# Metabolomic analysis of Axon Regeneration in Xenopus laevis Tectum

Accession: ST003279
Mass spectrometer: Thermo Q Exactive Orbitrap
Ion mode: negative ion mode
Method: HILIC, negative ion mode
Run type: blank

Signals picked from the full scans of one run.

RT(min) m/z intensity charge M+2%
14.64 116.9197 6.3e2 - -
14.67 160.8420 2.8e3 - -
14.72 136.8907 2.3e4 - -
14.72 144.9225 2.1e4 - -
14.72 160.8412 2.0e4 - -
14.72 162.8382 2.0e4 - -
14.72 159.8443 1.3e4 - -
14.72 180.9724 1.2e4 - -
14.72 286.0812 1.1e4 - -
14.72 140.9118 1.1e4 - -
14.72 198.8080 1.1e4 - -
14.72 186.1031 8.7e3 - -
14.72 164.8385 8.0e3 - -
14.72 119.9459 8.0e3 - -
14.72 116.0028 8.0e3 - -
14.72 135.9700 7.9e3 - -
14.72 117.9999 5.3e3 - -
14.72 164.8355 5.0e3 - -
14.72 129.9748 4.6e3 - -
14.72 209.8334 4.1e3 - -
14.72 125.8981 3.9e3 - -
14.72 197.0380 3.3e3 - -
14.72 240.0047 3.2e3 - -
14.72 163.9879 2.5e3 - -
14.72 258.9914 2.4e3 - -
14.72 209.9487 2.4e3 - -
14.72 242.0018 2.0e3 - -
14.72 259.9632 2.0e3 - -
14.72 172.0829 1.9e3 - -
14.72 169.8344 1.9e3 - -
14.72 256.8221 1.6e3 - -
14.72 201.0321 1.3e3 - -
14.72 126.9038 1.0e3 - -
14.72 789.5242 1.0e3 - -
14.72 226.0486 9.5e2 - -
14.72 114.9352 7.1e2 - -
14.72 992.2730 6.1e2 - -
14.72 244.0957 5.7e2 - -
14.72 252.0388 5.2e2 - -
14.72 184.0376 4.6e2 - -
14.78 92.9268 1.7e4 - -
14.78 128.9586 9.3e3 - -
14.78 94.9239 9.1e3 - -
14.78 94.9893 5.9e3 - -
14.78 96.9209 1.9e3 - -
14.78 130.9557 1.8e3 - -
14.78 188.8606 9.8e2 - -
14.78 287.9946 6.5e2 - -
14.78 118.0036 4.4e2 - -
14.86 190.8940 1.2e4 - -
14.88 255.8223 2.2e4 - -
14.88 161.8414 1.2e4 - -
14.88 205.8393 9.8e3 - -
14.88 123.9010 9.7e3 - -
14.88 207.8364 9.1e3 - -
14.88 162.8417 7.7e3 - -
14.88 259.8165 7.5e3 - -
14.88 115.9196 6.2e3 - -
14.88 200.8051 5.6e3 - -
14.88 203.7987 4.9e3 - -
14.88 163.8385 3.7e3 - -
14.88 278.0732 2.7e3 - -
14.88 150.8858 2.7e3 - -
14.88 184.0191 2.3e3 - -
14.88 179.8411 1.6e3 - -
14.88 114.9330 1.4e3 - -
14.88 114.0163 8.8e2 - -
14.88 221.8004 6.7e2 - -
14.91 136.8621 1.6e4 - -
14.91 221.8522 1.4e4 - -
14.91 219.8552 1.3e4 - -
14.91 180.9725 1.3e4 - -
14.91 421.2272 1.3e4 - -
14.91 119.0339 1.0e4 - -
14.91 127.0003 8.7e3 - -
14.91 182.0220 7.6e3 - -
14.91 248.9606 6.9e3 - -
14.91 136.8610 6.2e3 - -
14.91 223.8493 4.4e3 - -
14.91 125.8992 4.0e3 - -
14.91 118.9297 2.9e3 - -
14.91 152.8829 2.6e3 - -
14.91 238.9317 2.4e3 - -
14.91 325.1847 2.4e3 - -
14.91 264.9347 2.3e3 - -
14.91 330.9640 1.8e3 - -
14.91 144.0343 1.7e3 - -
